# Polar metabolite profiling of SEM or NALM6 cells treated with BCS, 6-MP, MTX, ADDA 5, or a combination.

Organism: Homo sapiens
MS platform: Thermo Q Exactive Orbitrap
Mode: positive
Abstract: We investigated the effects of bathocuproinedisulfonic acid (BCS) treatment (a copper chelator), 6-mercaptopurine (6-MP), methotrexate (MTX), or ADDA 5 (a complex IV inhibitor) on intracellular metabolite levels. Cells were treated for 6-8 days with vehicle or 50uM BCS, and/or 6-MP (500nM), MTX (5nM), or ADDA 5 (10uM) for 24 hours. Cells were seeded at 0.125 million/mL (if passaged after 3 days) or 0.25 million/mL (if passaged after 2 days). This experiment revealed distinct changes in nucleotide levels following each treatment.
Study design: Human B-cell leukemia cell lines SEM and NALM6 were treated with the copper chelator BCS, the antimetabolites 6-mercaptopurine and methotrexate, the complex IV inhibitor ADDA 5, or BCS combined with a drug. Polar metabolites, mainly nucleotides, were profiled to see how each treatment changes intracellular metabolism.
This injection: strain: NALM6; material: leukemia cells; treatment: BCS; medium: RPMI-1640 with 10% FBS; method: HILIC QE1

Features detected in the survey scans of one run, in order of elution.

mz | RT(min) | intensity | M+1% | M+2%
798.998 | 15.85 | 5.7e5 | 37 | -
236.123 | 15.85 | 5.6e4 | - | -
185.055 | 15.85 | 4.8e4 | - | -
825.934 | 15.85 | 4.5e4 | - | -
145.170 | 15.85 | 4.3e4 | - | -
140.045 | 15.85 | 3.4e4 | - | -
140.070 | 15.85 | 3.4e4 | - | -
120.023 | 15.85 | 3.2e4 | - | -
803.953 | 15.87 | 1.4e5 | 31 | -
167.034 | 15.87 | 3.5e4 | - | -
145.108 | 15.87 | 3.4e4 | - | -
338.341 | 15.87 | 3.2e4 | - | -
335.944 | 15.87 | 2.9e4 | - | -
155.010 | 15.90 | 3.2e4 | - | -
135.055 | 15.93 | 3.5e4 | - | -
172.169 | 16.01 | 3.3e4 | - | -
180.174 | 16.01 | 2.8e4 | - | -
174.997 | 16.04 | 3.1e4 | - | -
710.220 | 16.07 | 5.1e4 | - | -
123.091 | 16.07 | 3.6e4 | - | -
508.002 | 16.09 | 4.5e4 | - | -
273.032 | 16.09 | 3.2e4 | - | -
163.075 | 16.12 | 4.7e4 | - | -
177.127 | 16.12 | 3.8e4 | - | -
159.099 | 16.12 | 3.7e4 | - | -
147.076 | 16.15 | 3.7e5 | - | -
314.195 | 16.15 | 3.9e4 | - | -
244.088 | 16.15 | 3.9e4 | - | -
203.102 | 16.15 | 3.8e4 | - | -
242.065 | 16.15 | 3.7e4 | - | -
375.902 | 16.15 | 3.6e4 | - | -
164.045 | 16.15 | 3.5e4 | - | -
174.001 | 16.15 | 3.3e4 | - | -
451.010 | 16.18 | 4.4e4 | - | -
193.122 | 16.18 | 3.8e4 | - | -
205.060 | 16.18 | 3.7e4 | - | -
261.121 | 16.18 | 3.3e4 | - | -
354.152 | 16.18 | 3.1e4 | - | -
167.034 | 16.20 | 3.9e4 | - | -
213.123 | 16.20 | 3.6e4 | - | -
230.175 | 16.20 | 3.6e4 | - | -
227.066 | 16.20 | 3.2e4 | - | -
190.034 | 16.20 | 3.2e4 | - | -
233.085 | 16.20 | 3.1e4 | - | -
168.102 | 16.20 | 3.1e4 | - | -
168.138 | 16.20 | 3.0e4 | - | -
184.108 | 16.20 | 3.0e4 | - | -
237.108 | 16.23 | 6.3e4 | - | -
448.232 | 16.23 | 3.5e4 | - | -
219.097 | 16.26 | 4.4e4 | - | -
145.108 | 16.26 | 3.7e4 | - | -
238.167 | 16.26 | 3.7e4 | - | -
84.081 | 16.26 | 3.3e4 | - | -
118.122 | 16.26 | 3.2e4 | - | -
390.877 | 16.26 | 3.1e4 | - | -
180.102 | 16.26 | 2.9e4 | - | -
157.170 | 16.26 | 2.9e4 | - | -
168.946 | 16.29 | 3.5e4 | - | -
322.031 | 16.29 | 2.8e4 | - | -
145.170 | 16.34 | 4.3e4 | - | -
118.090 | 16.34 | 3.7e4 | - | -
710.220 | 16.37 | 7.2e4 | - | -
397.991 | 16.37 | 3.1e4 | - | -
132.065 | 16.42 | 4.2e4 | - | -
128.107 | 16.42 | 4.0e4 | - | -
126.066 | 16.42 | 3.9e4 | - | -
167.106 | 16.48 | 3.1e4 | - | -
425.955 | 16.53 | 7.7e4 | - | -
447.937 | 16.53 | 6.2e4 | - | -
250.177 | 16.53 | 3.5e4 | - | -
421.000 | 16.56 | 2.4e5 | 17 | -
216.086 | 16.56 | 1.5e5 | - | -
231.097 | 16.56 | 9.5e4 | - | -
709.790 | 16.56 | 6.9e4 | - | -
238.167 | 16.56 | 4.2e4 | - | -
102.013 | 16.56 | 3.9e4 | - | -
118.082 | 16.56 | 3.7e4 | - | -
158.986 | 16.56 | 3.4e4 | - | -
170.044 | 16.56 | 3.4e4 | - | -
621.317 | 16.59 | 5.8e4 | - | -
144.076 | 16.59 | 3.8e4 | - | -
261.067 | 16.59 | 3.5e4 | - | -
125.038 | 16.59 | 3.4e4 | - | -
233.084 | 16.59 | 3.4e4 | - | -
201.123 | 16.59 | 3.4e4 | - | -
144.102 | 16.61 | 4.1e4 | - | -
160.133 | 16.61 | 3.9e4 | - | -
227.127 | 16.61 | 3.3e4 | - | -
119.081 | 16.64 | 8.3e4 | - | -
226.159 | 16.64 | 5.0e4 | - | -
194.045 | 16.64 | 3.5e4 | - | -
368.166 | 16.64 | 3.1e4 | - | -
244.088 | 16.64 | 3.1e4 | - | -
162.087 | 16.67 | 5.4e4 | - | -
136.075 | 16.67 | 4.2e4 | - | -
196.133 | 16.67 | 4.1e4 | - | -
143.045 | 16.70 | 4.7e4 | - | -
225.196 | 16.70 | 4.5e4 | - | -
328.175 | 16.70 | 4.5e4 | - | -
215.139 | 16.70 | 3.9e4 | - | -
